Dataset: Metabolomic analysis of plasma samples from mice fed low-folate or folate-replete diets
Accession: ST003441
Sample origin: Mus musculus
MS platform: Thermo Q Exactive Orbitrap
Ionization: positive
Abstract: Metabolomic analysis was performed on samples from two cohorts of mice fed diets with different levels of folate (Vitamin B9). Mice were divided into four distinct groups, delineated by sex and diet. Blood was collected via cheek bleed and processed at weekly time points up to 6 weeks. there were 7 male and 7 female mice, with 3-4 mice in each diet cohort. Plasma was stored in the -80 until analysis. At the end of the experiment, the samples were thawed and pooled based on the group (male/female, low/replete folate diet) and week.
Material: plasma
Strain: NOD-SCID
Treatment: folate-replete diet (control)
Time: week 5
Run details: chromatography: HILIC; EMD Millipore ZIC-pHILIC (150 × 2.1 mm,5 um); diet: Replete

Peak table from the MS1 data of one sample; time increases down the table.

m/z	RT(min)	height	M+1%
128.071	17.18	1.1e5	-
158.118	17.18	7.6e4	-
142.948	17.22	7.7e4	-
241.155	17.24	1.3e5	-
277.199	17.24	8.4e4	-
82.014	17.24	7.9e4	-
404.858	17.24	7.3e4	-
274.944	17.26	1.1e5	-
918.870	17.26	7.7e4	-
198.001	17.28	1.1e5	-
135.106	17.30	1.2e5	-
318.938	17.30	6.3e4	-
143.040	17.36	1.9e5	-
164.930	17.36	1.1e5	-
130.159	17.36	9.7e4	-
139.050	17.40	1.2e5	-
226.180	17.42	8.3e4	-
170.118	17.46	7.7e4	-
297.960	17.48	9.4e4	-
422.867	17.48	7.9e4	-
438.841	17.50	1.2e5	-
244.933	17.50	8.9e4	-
161.096	17.50	6.6e4	-
173.137	17.52	9.1e4	-
384.221	17.52	6.8e4	-
212.106	17.56	2.5e5	-
119.090	17.56	7.1e4	-
674.231	17.56	7.1e4	-
121.028	17.56	6.4e4	-
374.903	17.58	2.7e5	-
252.049	17.60	2.0e5	-
162.929	17.60	1.1e5	-
378.874	17.60	7.1e4	-
91.075	17.60	7.0e4	-
120.024	17.60	6.9e4	-
212.085	17.63	2.3e5	-
74.096	17.63	1.0e5	-
212.012	17.63	9.7e4	-
202.069	17.63	8.2e4	-
366.873	17.63	6.6e4	-
